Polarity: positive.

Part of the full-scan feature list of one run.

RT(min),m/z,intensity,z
4.63,72.1,2.5e2,-
4.63,115.0,1.9e2,-
4.64,41.9,3.3e2,-
4.64,38.9,2.9e2,-
4.65,30.1,2.5e2,-
4.65,117.0,1.8e2,-
4.66,131.1,1.9e2,-
4.66,42.0,3.8e2,-
4.67,88.0,1.8e2,-
4.67,57.1,2.7e2,-
4.67,55.9,2.2e2,-
4.68,133.1,3.1e2,-
4.69,46.1,2.2e2,-
4.70,39.0,2.5e2,-
4.70,69.1,2.2e2,-
4.70,116.9,1.6e2,-
4.70,75.8,1.1e2,-
4.71,30.0,3.4e2,-
4.71,69.9,1.4e2,-
4.72,73.0,4.4e2,-
4.72,39.2,4.4e2,-
4.73,72.0,2.6e2,-
4.74,87.0,5.3e2,-
4.74,55.9,1.2e2,-
4.74,131.0,2.4e2,-
4.75,42.0,3.8e2,-
4.75,40.8,2.5e2,-
4.76,87.9,2.0e2,-
4.76,57.8,2.8e2,-
4.76,102.9,2.3e2,-
4.76,74.8,2.0e2,-
4.77,26.0,4.0e2,-
4.77,30.0,3.0e2,-
4.77,33.0,1.2e2,-
4.78,41.1,4.0e2,-
4.78,53.2,1.6e2,-
4.79,45.9,4.5e2,-
4.79,57.1,2.3e2,-
4.79,74.9,1.6e2,-
4.80,57.9,4.8e2,-
4.80,31.1,6.8e2,-
4.80,59.0,4.2e2,-
4.80,100.9,3.4e2,-
4.81,117.2,1.1e2,-
4.82,86.7,4.5e2,-
4.82,91.1,2.4e2,-
4.83,75.8,1.4e2,-
4.83,73.1,4.3e2,-
4.83,132.9,3.3e2,-
4.83,72.1,2.7e2,-
4.83,103.0,2.4e2,-
4.83,55.0,2.7e2,-
4.84,42.0,4.0e2,-
4.84,29.9,2.9e2,-
4.85,27.2,1.0e3,-
4.85,30.9,5.0e2,-
4.85,58.0,4.0e2,-
4.85,72.2,2.7e2,-
4.85,33.0,2.1e2,-
4.86,59.1,4.8e2,-
4.86,75.0,3.0e2,-
4.86,71.1,1.5e2,-
4.87,89.2,6.2e2,-
4.87,102.8,1.6e2,-
4.88,53.1,9.8e1,-
4.88,20.1,2.2e2,-
4.88,133.0,3.0e2,-
4.88,60.2,1.2e2,-
4.89,40.8,2.6e2,-
4.89,72.8,2.6e2,-
4.89,87.0,5.2e2,-
4.90,116.9,2.6e2,-
4.91,59.1,5.9e2,-
4.91,78.9,1.5e2,-
4.91,88.0,2.7e2,-
4.91,57.0,2.6e2,-
4.92,68.9,2.1e2,-
4.92,46.1,2.8e2,-
4.92,50.1,1.5e2,-
4.92,70.8,1.5e2,-
4.93,26.1,2.9e2,-
4.93,133.0,2.6e2,-
4.94,75.0,2.4e2,-
4.94,71.0,1.9e2,-
4.95,116.9,1.2e2,-
4.96,73.1,3.7e2,-
4.96,39.2,2.1e2,-
4.97,68.8,1.1e2,-
4.98,72.1,4.3e2,-
4.99,55.0,3.3e2,-
4.99,59.9,1.8e2,-
4.99,75.0,1.4e2,-
5.00,41.0,4.3e2,-
5.01,30.0,3.0e2,-
5.02,57.1,2.4e2,-
5.02,26.0,3.4e2,-
5.02,176.9,1.9e2,-
5.03,42.0,6.0e2,-
5.03,103.0,1.9e2,-
5.04,57.9,3.3e2,-
5.04,55.1,4.7e2,-
5.04,76.9,2.0e2,-
5.05,27.2,1.0e3,-
5.05,33.0,1.8e2,-
5.05,58.9,4.3e2,-
5.05,71.9,2.3e2,-
5.05,57.0,2.3e2,-
5.05,88.0,1.2e2,-
5.06,117.0,3.0e2,-
5.06,132.9,3.2e2,-
5.06,74.9,2.2e2,-
5.07,71.0,1.4e2,-
5.09,69.9,2.1e2,-
5.10,86.9,3.9e2,-
5.10,133.0,5.4e2,-
5.10,25.9,4.5e2,-
5.10,42.1,3.8e2,-
5.11,75.0,3.8e2,-
5.12,55.0,3.4e2,-
5.12,85.8,1.4e2,-
5.13,27.1,7.8e2,-
5.13,75.0,2.0e2,-
5.13,58.1,4.4e2,-
5.14,30.0,3.5e2,-
5.14,26.3,2.0e2,-
5.14,117.0,1.6e2,-
5.16,57.0,2.6e2,-
5.17,39.0,4.6e2,-
5.17,88.0,2.4e2,-
5.18,46.1,2.5e2,-
5.18,133.1,3.6e2,-
5.19,59.0,5.9e2,-
5.19,58.0,3.4e2,-
5.19,72.0,2.3e2,-
5.20,75.0,2.3e2,-
5.20,117.0,1.5e2,-
5.21,103.1,2.2e2,-
5.21,72.9,4.8e2,-
5.21,57.1,2.2e2,-
5.22,55.0,3.0e2,-
5.23,69.7,9.8e1,-
5.24,38.9,2.9e2,-
5.24,71.2,1.2e2,-
5.25,73.2,4.6e2,-
5.25,101.0,1.5e2,-
5.26,54.1,1.1e2,-
5.26,46.1,3.2e2,-
5.27,132.8,1.9e2,-
5.27,26.0,4.0e2,-
5.27,74.9,2.3e2,-
5.28,41.0,5.7e2,-
5.28,87.9,1.8e2,-
5.28,102.9,2.0e2,-
5.29,56.9,2.2e2,-
5.29,53.1,2.2e2,-
5.30,132.9,2.5e2,-
5.31,55.0,2.7e2,-
5.31,90.9,1.5e2,-
5.31,43.1,3.6e3,-
5.31,60.0,1.5e3,-
5.32,88.0,2.6e2,-
5.32,72.0,2.2e2,-
5.32,33.0,1.2e2,-
5.32,87.0,4.2e2,-
5.33,56.9,2.9e2,-
5.33,76.0,2.7e2,-
5.33,24.8,2.1e2,-
5.33,133.2,1.9e2,-
5.33,46.1,1.9e2,-
5.36,55.0,2.7e2,-
5.36,42.0,1.2e3,-
5.37,27.1,9.7e2,-
5.38,69.0,2.5e2,-
5.39,133.1,3.4e2,-
5.39,131.0,3.2e2,-
5.39,60.9,1.4e2,-
5.39,26.0,3.4e2,-
5.40,46.0,2.5e2,-
5.40,102.9,2.0e2,-
5.40,56.9,2.2e2,-
5.42,30.0,3.2e2,-
5.42,102.8,3.1e2,-
5.43,57.1,2.7e2,-
5.43,74.0,1.1e2,-
5.43,50.0,9.7e1,-
5.44,73.2,4.0e2,-
5.44,72.1,3.2e2,-
5.44,89.0,5.0e2,-
5.44,58.1,3.4e2,-
5.45,132.9,4.0e2,-
5.45,133.0,5.3e2,-
5.46,75.1,2.3e2,-
5.47,26.0,3.9e2,-
5.48,131.0,1.4e2,-
5.48,103.0,2.5e2,-
5.48,71.0,1.7e2,-
5.48,38.9,4.4e2,-
5.48,45.9,2.7e2,-
5.48,66.9,1.1e2,-
5.49,56.0,2.5e2,-
5.50,192.9,1.3e2,-
5.51,70.9,2.0e2,-
5.51,177.2,1.8e2,-
5.53,46.0,2.6e2,-
